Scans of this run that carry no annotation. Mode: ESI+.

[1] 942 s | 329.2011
strong (>30%): 91.0567 309.2097
medium (5-30%): 57.0719 58.0671 67.0564 69.0721 71.0877 81.0722 83.0879 85.1036 89.0622 95.0184 95.0880 97.1037 109.1039 111.1195 151.0274 153.0431 167.0227 169.0384 185.0337 237.1386 240.2736 303.2228 310.2132 313.2411 321.2338 327.0846
weak (<5%): 55.0562 69.0469 77.0076 123.1197 133.0889 228.2734 229.0063 258.2845

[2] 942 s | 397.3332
strong (>30%): 309.2104
medium (5-30%): 57.0720 69.0470 69.0722 89.0623 93.0393 95.0882 111.1197 115.0895 133.0891 145.0206 228.2738 229.0066 258.2849 268.2695 310.2138 327.0851 379.3221
weak (<5%): 55.0563 70.0674 71.0878 81.0723 83.0880 85.1037 91.0569 95.0185 109.0344 109.1040 163.0315 213.0115 214.9907 233.0749 259.1751 325.1755 328.0885

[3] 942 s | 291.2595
strong (>30%): 57.0718 58.0671 69.0720 71.0877 81.0722 89.0621 91.0566 95.0880 111.1194 258.2843
medium (5-30%): 55.0562 67.0563 69.0469 77.0075 83.0878 85.1035 95.0183 97.1036 107.0881 109.1038 121.1039 123.1196 133.0888 135.1197 151.0273 151.0997 167.0226 169.0383 185.0335 199.1734 219.1276 221.1557 228.2732 237.1385 240.2734 259.2877

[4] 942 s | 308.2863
strong (>30%): 57.0718 58.0671 69.0720 81.0721 89.0621 91.0566 95.0879 111.1194 240.2733
medium (5-30%): 55.0562 67.0563 69.0469 71.0877 77.0075 83.0878 85.1035 95.0183 97.1036 107.0881 109.1038 121.1039 123.1196 133.0888 135.1197 151.0273 151.0996 153.0429 167.0225 169.0382 185.0335 219.1276 221.1557 228.2732 235.1227 237.1384 303.2227

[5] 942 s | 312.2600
strong (>30%): 91.0566 309.2095
medium (5-30%): 55.0562 57.0718 58.0671 67.0563 69.0469 69.0720 71.0877 77.0075 81.0722 83.0878 85.1035 89.0621 95.0184 95.0880 97.1036 107.0881 109.1038 111.1195 121.1039 123.1196 133.0888 151.0273 153.0430 167.0226 169.0383 185.0335 219.1276 228.2733 229.0061 237.1385 240.2734 303.2227 310.2130
weak (<5%): 135.1197

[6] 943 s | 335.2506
strong (>30%): 58.0672 89.0622 91.0568 309.2098 332.3377
medium (5-30%): 55.0562 57.0719 67.0564 69.0470 69.0721 71.0878 77.0077 81.0723 83.0880 85.1036 95.0185 95.0881 97.1038 109.1040 111.1196 115.0894 133.0890 151.0276 153.0432 167.0228 169.0385 185.0338 219.1279 229.0064 237.1388 240.2737 303.2230 310.2133 313.2411 321.2338 333.3411

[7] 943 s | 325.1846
strong (>30%): 58.0671 89.0622 91.0567 240.2735 309.2097
medium (5-30%): 57.0719 67.0564 69.0469 69.0721 71.0877 77.0076 81.0722 83.0879 85.1035 93.0724 95.0184 95.0880 97.1037 109.1038 111.1195 121.1040 123.1197 133.0889 151.0274 153.0431 167.0227 169.0384 185.0336 219.1277 229.0063 235.1229 237.1386 303.2227 310.2131 313.2412 321.2338

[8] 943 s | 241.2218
strong (>30%): 69.0720 89.0621 95.0879 111.1194
medium (5-30%): 55.0562 57.0718 58.0671 67.0563 69.0469 71.0877 77.0075 81.0721 83.0878 85.1035 91.0566 93.0723 95.0183 97.1036 107.0881 109.1038 112.1228 121.1039 123.1196 133.0888 135.1197 137.1354 149.1356 151.0273 151.0997 167.0226 185.0336 199.1734 219.1276 228.2732 235.1227 237.1384

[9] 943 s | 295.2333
strong (>30%): 57.0719 58.0671 69.0720 71.0877 81.0722 83.0878 85.1035 89.0621 91.0566 95.0880 109.1038 111.1195 167.0226 169.0383 185.0336 237.1385 240.2735 258.2844
medium (5-30%): 55.0562 67.0564 69.0469 77.0076 93.0723 95.0184 97.1037 107.0881 121.1040 123.1196 133.0888 135.1198 151.0274 151.0997 153.0430 219.1277 235.1229 259.1745

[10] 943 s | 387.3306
strong (>30%): 58.0672 91.0567 240.2738 332.3380
medium (5-30%): 57.0719 69.0470 69.0721 71.0878 83.0879 85.1036 89.0622 92.0601 93.0392 95.0881 115.0894 133.0890 151.0275 153.0432 167.0228 169.0385 185.0338 228.2735 229.0064 237.1388 259.1748 303.2231 309.2101 321.2343 333.3414 357.2685 379.3218
weak (<5%): 81.0723 109.1039 111.1196 219.1279 241.2773

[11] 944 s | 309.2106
strong (>30%): 57.0720 58.0673 89.0623 91.0569 95.0882 151.0277 167.0230 169.0387 237.1391 240.2740 249.1906 309.2105
medium (5-30%): 67.0565 69.0722 71.0879 77.0078 81.0723 83.0880 85.1037 95.0186 97.1039 109.1041 111.1197 121.1043 123.1200 133.0891 135.0323 153.0434 185.0340 195.1274 219.1282 238.1402 253.1344 291.2019 293.2154 303.2235

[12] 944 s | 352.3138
strong (>30%): 58.0672 89.0623 91.0568 240.2738 332.3380
medium (5-30%): 57.0719 69.0470 69.0721 71.0878 77.0077 81.0723 83.0880 85.1036 92.0601 93.0392 95.0185 95.0881 97.1038 109.0343 109.1040 133.0890 151.0276 153.0432 167.0228 169.0385 171.0179 185.0338 219.1280 229.0065 235.1232 237.1388 241.2772 303.2231 309.2100 321.2341 333.3414

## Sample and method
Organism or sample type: Buttiauxella noackiae
Instrument: Q Exactive
Preparation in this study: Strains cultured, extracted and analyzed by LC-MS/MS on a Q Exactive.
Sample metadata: strain: NSW 11
Data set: Tiny Earth JGI strains Batch 1
Keywords: Tiny Earth, JGI, Antibiotic Discovery
